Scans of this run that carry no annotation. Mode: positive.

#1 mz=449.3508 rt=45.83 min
83.0301 28
85.0014 392
86.0346 200
99.0339 327
100.0465 206
141.0485 999
142.0679 869
143.0893 165
149.0000 74
149.9492 59
150.9901 26
167.0337 33
288.1546 43
289.1939 389
290.1794 926
291.1314 891
307.2535 90
308.1878 432
309.1712 484
389.3932 32
391.4183 42
413.4043 40
430.4466 29
431.5142 294
433.1949 57

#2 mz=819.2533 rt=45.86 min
184.0491 381
204.9909 130
362.6595 138
409.3357 165
453.1495 138
462.2877 260
463.2326 196
481.1190 458
499.5173 248
563.2033 132
634.7526 999
635.5635 145
644.1773 126
647.6190 548
699.7302 133
700.5740 123
709.4992 165
716.3134 196
723.4997 254
755.1426 246
759.4797 702
760.8453 123
761.7013 208
773.5933 138
775.4589 166
800.7872 239
801.5585 362
802.9061 238

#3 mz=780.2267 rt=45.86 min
184.0729 448
185.0771 43
223.0632 53
227.2002 999
255.2313 983
266.9960 26
268.9950 29
281.0518 46
282.0510 28
283.0483 65
285.0064 27
287.0071 36
301.0602 25
341.0161 50
342.0168 29
343.0148 62
344.0146 31
355.0707 59
356.0706 71
357.0669 140
358.0663 55
359.0638 58
361.0237 28

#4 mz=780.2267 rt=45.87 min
227.1248 291
255.1732 342
281.0167 82
282.9722 119
355.0643 58
357.0826 128
359.0928 58
371.0432 72
372.1464 83
373.0830 194
374.0488 82
375.0340 73
430.1077 58
431.0624 185
432.0787 81
433.0696 102
447.1631 145
448.1166 73
449.1743 103
504.2077 78
505.1209 269
506.1530 180
507.1304 269
521.1465 73
523.1174 84
743.4135 91
744.5773 307
745.2069 999

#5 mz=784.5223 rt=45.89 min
120.9656 51
133.0861 22
146.9817 47
163.1103 35
184.0730 999
203.1432 93
219.1741 246
220.1774 79
228.2042 23
229.2055 24
256.2351 36
260.1634 35
325.2703 39
326.2747 33
339.2896 22
340.2943 38
346.1737 27
347.1790 36
436.3344 31
437.3392 28
445.2371 33
459.2491 27
460.2480 41
541.4777 24
599.5011 27
600.5015 21

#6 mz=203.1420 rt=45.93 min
84.0725 58
101.9525 38
105.0327 31
107.1278 182
109.0355 64
117.0556 81
119.0707 178
121.0045 249
123.0710 376
133.1691 180
141.9801 30
142.9723 554
145.0492 490
147.1345 269
150.0217 128
155.1170 81
156.9762 158
159.2097 101
175.1761 637
175.8519 60
178.9597 58
185.1704 999
186.2228 72
188.0089 106
192.9623 753
194.0231 226
194.9136 261

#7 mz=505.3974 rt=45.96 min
123.0343 61
221.1546 208
222.1421 121
223.2018 193
239.0998 54
281.0347 999
282.0624 424
283.0333 789
284.1016 52
289.1999 125
299.0254 119
301.0826 154
306.7888 74
341.0723 53
343.1045 286
379.3223 43
415.2004 87
416.1398 156
417.1099 553
418.1058 72
423.2571 97
431.4537 72
448.5258 46
463.4253 68
469.5072 73
471.7707 58
487.3427 944
488.5354 343

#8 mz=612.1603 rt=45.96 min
147.0656 50
149.0445 84
207.0314 101
221.0838 42
223.0634 701
225.0426 122
266.9989 71
281.0507 779
285.0084 60
297.0813 101
299.0610 389
311.2941 262
355.0693 999
400.9833 24

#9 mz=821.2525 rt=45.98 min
311.3059 34
377.0236 29
385.3053 74
457.3085 70
459.3002 672
461.4220 30
483.2283 999
485.3330 117
505.5078 29
546.1128 32
599.2239 97
602.3530 30
627.0484 201
649.5537 38
673.0964 48
674.3528 37
701.6386 95
723.6995 258
759.4662 45
761.5980 122
762.4671 155
774.8536 42
785.4906 48
791.0966 53
802.7688 63
803.5520 248
804.9426 198
806.2932 159

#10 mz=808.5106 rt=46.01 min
152.0066 162
153.0107 12
184.0732 10
219.1742 93
220.1776 49
241.1561 94
242.1596 46
370.1734 366
371.1764 289
372.1786 44
588.3405 117
589.3428 298
590.3464 90
808.5121 999

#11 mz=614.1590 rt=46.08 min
139.1321 38
149.0439 57
168.2015 41
187.0489 43
207.0324 57
223.0634 609
224.0642 153
225.0592 319
281.0502 659
282.0509 234
283.0477 392
285.0099 58
297.0822 60
299.0593 315
300.0605 102
301.0577 219
311.2953 61
312.2983 63
323.2382 37
355.0689 484
356.0707 327
357.0670 999
371.3932 37
389.0776 41
450.2197 46

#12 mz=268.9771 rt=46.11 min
109.0491 53
111.1106 44
123.0314 56
127.1144 30
135.0686 37
137.1190 35
151.1532 31
155.0562 50
167.1167 38
169.0233 44
170.1041 36
175.1362 108
176.9927 40
186.9826 148
191.1458 41
195.1678 31
208.1187 46
209.1582 65
210.1290 30
211.1499 31
212.1220 47
213.0178 33
223.2166 30
233.1789 425
234.2184 168
250.2762 79
251.1485 999
252.2020 236

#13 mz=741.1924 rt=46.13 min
181.1558 62
183.9968 479
224.0397 60
281.0478 99
286.1315 79
377.3536 653
378.3139 699
428.6625 237
459.3461 88
495.2694 67
523.4545 74
557.8387 88
600.6249 196
609.5621 81
616.7726 71
617.6189 148
653.6460 95
680.9205 105
681.5508 646
682.5420 857
683.5619 256
684.6133 68
685.5452 61
697.2989 60
722.6851 206
723.6732 999
724.6801 299
725.3202 87

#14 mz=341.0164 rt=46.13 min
324.9862 104
326.9645 6
341.0171 999

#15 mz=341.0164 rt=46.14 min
73.1031 26
81.0286 26
95.0485 48
97.0244 25
121.0616 30
149.1575 38
266.2404 63
267.2072 46
270.2392 30
281.1695 43
285.3416 42
299.2659 33
305.2731 37
324.3645 46
324.9822 999
326.0109 87

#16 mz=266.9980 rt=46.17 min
95.0849 29
123.0804 26
169.0857 63
223.9781 302
224.9788 999
248.2474 27
249.1595 22
249.9888 30
250.9672 58

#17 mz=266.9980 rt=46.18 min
83.0406 37
109.0858 106
123.1223 141
137.1753 97
138.1815 49
141.0339 54
150.0496 45
151.1318 74
153.1313 69
164.1376 70
166.0813 35
169.1516 251
177.0880 33
189.2337 34
192.2019 34
203.2320 89
207.2365 164
209.1765 75
211.1920 45
213.2254 33
221.1670 61
223.1932 51
224.2365 59
225.1303 82
231.2066 177
248.2256 494
249.2111 999
250.2403 73

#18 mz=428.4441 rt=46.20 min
341.0088 999
352.3964 254
353.3829 30
356.3950 112
358.9707 109
392.4179 73
410.4401 125
411.4481 22

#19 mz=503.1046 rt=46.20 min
147.0654 416
149.0446 825
167.0550 75
221.0840 264
239.0943 54
264.2674 27
281.0506 999
299.0609 506
326.9650 345
341.0169 237
344.9756 307
359.0280 119
415.0358 421

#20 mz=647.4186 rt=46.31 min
479.2342 62
535.2967 530
591.3585 999
647.4217 852

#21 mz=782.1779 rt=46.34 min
183.9690 275
283.1740 171
641.5464 177
709.5698 185
723.5377 999
724.6361 154
747.0460 455
764.6226 143

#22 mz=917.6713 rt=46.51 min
469.3240 563
470.3287 999
471.3257 569

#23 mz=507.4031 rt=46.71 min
109.0840 35
123.0592 29
205.1892 23
221.2265 25
225.0640 48
240.9886 36
251.1285 23
253.1490 53
284.2039 24
285.2025 64
293.2147 26
295.3091 29
311.2156 26
387.3085 29
409.4915 116
410.4562 28
417.1933 30
419.3317 58
435.5345 38
447.4212 109
448.4911 62
449.9680 184
451.4173 132
461.3817 26
471.5736 118
489.5371 999
490.4294 175
499.0876 31

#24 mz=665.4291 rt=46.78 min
109.0046 21
146.9818 66
149.0598 70
184.0718 32
217.0170 66
218.0196 34
324.7725 23
408.3418 23
439.2037 30
471.3333 27
479.2326 145
480.5724 21
495.2658 106
496.2720 45
497.2411 368
535.2960 479
540.4687 37
541.4769 320
553.3051 204
591.3577 704
609.3715 60
647.4210 999
651.8135 24

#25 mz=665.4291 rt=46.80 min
541.6531 43
553.3735 32
591.4505 123
609.4202 345
647.5026 999
648.4263 21

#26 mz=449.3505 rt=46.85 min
85.0771 280
86.0703 146
99.0361 257
100.0279 172
141.0470 794
142.0784 635
143.1526 160
148.9416 68
149.9660 75
151.0598 46
167.1456 21
168.1613 23
289.0862 485
290.1855 930
291.1566 999
307.1958 83
308.1920 236
309.1820 237
383.4674 23
391.4160 49
430.4660 32
431.4405 229

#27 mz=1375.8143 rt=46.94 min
469.4604 366
540.4686 605
557.7465 345
666.1320 159
756.9392 91
796.7740 371
833.8214 493
846.7423 121
857.6525 221
863.6262 233
869.6091 133
882.6984 755
885.8251 169
931.4274 636
984.3145 213
1004.2334 127
1112.3601 259
1154.8428 297
1172.4467 683
1209.8560 998
1244.1350 142
1289.0486 261
1291.6763 999
1316.0117 221
1332.5145 542
1347.5183 317
1357.9363 452
1358.5480 840

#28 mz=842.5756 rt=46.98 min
184.0211 141
262.2966 167
279.2836 85
393.0586 154
463.3175 231
481.3015 75
499.5327 85
500.5913 86
503.3292 84
513.3650 159
546.3467 77
550.1715 76
614.5914 79
657.6655 563
659.4166 92
701.6235 238
741.5222 999
742.5742 99
754.4868 82
768.5137 284
769.8970 116
782.7946 301
783.6736 230
784.5276 237
799.8706 182
807.7412 121
824.8035 471
825.6697 90

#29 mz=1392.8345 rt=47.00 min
400.1068 131
489.5100 128
626.3481 157
697.1771 130
706.3961 559
793.4496 119
806.2916 127
900.6868 113
929.5496 133
930.6565 235
952.7352 112
980.4550 181
993.6384 112
1038.5972 125
1052.1077 210
1067.6659 230
1123.8799 642
1125.0432 147
1137.7800 170
1210.6228 137
1246.8341 168
1250.3306 124
1262.9442 197
1270.3811 124
1291.5342 153
1311.9800 370
1319.9536 999
1333.2430 127

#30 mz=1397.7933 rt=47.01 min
388.1210 24
406.1311 30
534.1787 30
535.1819 19
550.1727 86
551.1771 44
552.1877 76
553.1920 38
696.2307 156
697.2343 130
698.2380 28
722.5527 62
723.5562 90
724.5583 22
858.2823 16
859.2872 15
876.2975 18
877.2971 25
884.6056 80
885.6077 183
886.6107 51
1088.6881 17
1234.7432 66
1235.7454 31
1249.7368 65
1250.7395 610
1251.7427 276
1397.7975 999

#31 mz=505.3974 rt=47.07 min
123.1202 47
163.1247 91
165.1300 67
191.1827 70
197.1209 48
220.9188 50
248.0911 45
277.1864 43
281.0764 132
301.2445 108
385.4504 54
403.4485 121
407.3039 168
408.3416 110
417.1966 189
422.2989 61
423.3415 89
443.5156 56
445.3840 219
446.7714 43
447.4736 197
449.3413 141
469.5048 88
487.3997 999
488.4061 479
489.0946 90
496.3755 50
497.3643 191

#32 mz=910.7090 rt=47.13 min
283.0497 665
284.1149 182
285.0857 120
311.3652 127
471.7524 105
553.1989 92
627.7556 108
628.7227 209
629.7149 207
647.6124 97
648.6926 430
649.7845 515
650.5980 999
651.7913 660
669.6825 163
726.7037 175
794.4406 123
800.8051 106
823.5599 234
826.6683 167
840.2732 101
850.6355 259
852.6398 228
869.6873 125
875.7597 137
892.6282 221
893.6746 381
894.8784 97

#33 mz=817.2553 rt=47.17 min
179.0394 29
184.0256 61
203.0964 49
219.1085 999
526.2357 121
535.5048 25
576.3094 98
632.3807 182
686.9235 22
688.4207 297
743.2936 48
744.4512 775
757.6685 38
758.6184 24
798.7465 27
799.6680 115
800.6928 56

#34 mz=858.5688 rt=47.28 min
94.9485 31
112.9638 35
117.8697 34
124.9993 47
184.0731 999
186.1017 35
197.0562 31
236.1902 34
258.9179 30
283.0187 157
345.9453 34
359.1286 36
369.3261 35
408.9987 35
435.3354 31
480.0992 29
512.2192 27
581.6130 37
628.4631 33

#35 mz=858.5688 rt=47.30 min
184.0659 390
199.1990 94
208.0148 108
282.9728 476
283.9650 185
503.1857 321
521.2821 283
597.6381 183
598.6053 625
612.9692 106
652.4376 111
673.7158 913
675.2076 160
676.0690 145
705.7714 116
723.5086 120
734.5901 117
771.5242 524
785.6080 113
798.8600 253
799.5471 999
800.5275 278
802.5051 102
826.7505 147
840.2759 447
841.2000 804
842.0537 167
845.1674 97

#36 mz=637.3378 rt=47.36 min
281.1268 34
297.1751 66
311.1915 45
319.0920 30
337.2260 34
353.1885 105
367.2221 110
375.1379 415
385.2178 49
417.2859 47
431.2033 999
579.6268 40
581.3290 307
619.5822 31

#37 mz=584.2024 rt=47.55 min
163.0605 28
237.0795 999
238.0797 473
239.0764 689
240.0769 57
311.0979 71
312.0989 45
313.0956 92

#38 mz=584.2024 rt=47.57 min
237.1753 241
238.1372 99
239.1202 169
311.1914 24
313.1591 31
373.1999 55
533.8802 38
535.1884 999

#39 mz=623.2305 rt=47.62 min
242.2545 51
278.1523 48
281.0643 43
336.2696 58
337.2704 88
339.1200 94
359.2196 54
434.2513 125
435.3874 86
477.5250 44
505.6917 44
510.2380 147
511.3143 207
534.8954 86
549.5416 101
562.5364 95
563.5276 162
565.1328 176
566.1874 325
567.4010 999
569.4911 51
577.6340 144
586.4953 88
587.7072 81
588.6664 59
604.5428 314
605.5793 597
606.4661 80

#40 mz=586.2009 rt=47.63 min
237.0790 650
238.0795 418
239.0755 999
240.0766 229
241.0718 163
311.0973 27
312.0992 20
313.0952 80
314.0960 29
315.0919 32

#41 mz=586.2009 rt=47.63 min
237.0765 101
238.0832 71
239.0708 176
240.0636 50
241.0787 38
313.1478 25
373.1458 30
375.1602 27
535.5403 28
537.1642 999

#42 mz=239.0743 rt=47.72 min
67.0686 41
72.9192 46
88.9077 30
115.0647 45
124.0651 35
133.0651 203
137.1177 71
139.1456 37
140.9986 36
142.0027 27
159.0024 26
164.1242 99
175.2174 73
177.1845 55
179.1911 215
180.1255 27
182.1268 217
193.1424 49
194.1125 55
195.0454 305
195.9877 614
196.9908 302
203.1676 109
211.1678 129
220.2657 35
221.1360 999
222.1546 168
224.1436 61

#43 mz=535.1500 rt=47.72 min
149.0441 44
163.0601 194
165.0568 46
181.0710 44
207.0331 53
209.0290 35
221.0840 121
222.0840 25
223.0271 41
223.0796 74
225.0418 111
226.0431 35
227.0391 77
237.0791 999
238.0796 298
239.0755 627
241.0370 24
311.0970 309
312.0988 163
313.0952 356
341.0135 31
343.0145 85
357.0654 33
361.0259 47

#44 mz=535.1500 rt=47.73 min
237.0468 999
238.0289 394
239.0219 723
311.0793 183
312.0750 93
313.0712 258
357.0577 21
431.1146 50
516.4608 21
517.4781 44

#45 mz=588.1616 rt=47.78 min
237.0746 62
238.0792 55
239.0638 151
240.0897 80
241.0848 131
242.0348 28
315.1938 24
375.1641 37
537.1691 36
538.4253 181
539.2394 999

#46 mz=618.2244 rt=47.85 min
234.9894 55
279.2802 56
283.3222 42
292.2174 52
333.3245 47
412.3871 42
435.3528 49
460.4913 50
473.3659 49
501.8238 37
534.5146 46
535.2574 36
545.4773 65
557.6704 101
558.5565 62
559.5722 84
567.5954 37
571.7183 47
573.6385 37
576.2490 103
581.5873 87
582.8693 55
583.5458 115
585.5094 56
599.5729 999
600.5367 587
601.3940 283
609.4518 49

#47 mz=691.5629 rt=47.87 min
124.9996 37
184.0730 999
185.0767 288
186.0774 123

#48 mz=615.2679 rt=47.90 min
239.1922 338
240.2059 108
241.2085 131
327.3013 144
328.3369 170
329.3113 32
340.0239 83
341.0290 71
342.0441 215
579.8492 21
596.6924 108
597.6831 308
598.3160 999

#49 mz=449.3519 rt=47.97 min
86.1019 142
99.0584 258
100.1100 85
141.0486 793
142.0677 731
143.1515 168
148.9427 613
149.9778 435
151.0288 207
166.9607 150
167.9426 130
168.9328 78
289.0899 396
290.1532 903
291.1484 999
307.1271 183
308.2010 610
309.1763 624
337.2816 48
361.4313 30
389.4087 42
391.4304 42
393.3488 32
413.4779 64
430.4438 77
431.3936 448
432.3498 42
433.1869 42

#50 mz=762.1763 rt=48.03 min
184.0221 241
184.9751 35
577.6249 22
621.5974 91
623.1776 41
655.1675 188
697.0996 20
711.1480 50
727.1238 193
729.1193 21
742.9302 25
743.6282 65
745.0687 999
745.8543 42

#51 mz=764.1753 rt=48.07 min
183.9999 172
622.6606 40
623.6298 52
625.1498 42
641.1663 21
655.0981 27
656.3168 49
657.1191 224
699.1185 33
705.5525 42
713.1178 52
727.8199 21
729.0887 221
731.1949 26
745.3585 82
746.4866 279
747.2205 999

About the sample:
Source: Homo sapiens
Acquired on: LTQ Orbitrap Velos
Study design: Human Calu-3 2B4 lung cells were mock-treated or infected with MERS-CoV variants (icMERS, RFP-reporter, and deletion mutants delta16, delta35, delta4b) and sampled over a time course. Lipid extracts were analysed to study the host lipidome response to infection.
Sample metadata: material: Calu-3 2B4 cells; treatment: MERS-CoV expressing RFP infection; time: 12 hours; method: lipidomics, positive mode
Data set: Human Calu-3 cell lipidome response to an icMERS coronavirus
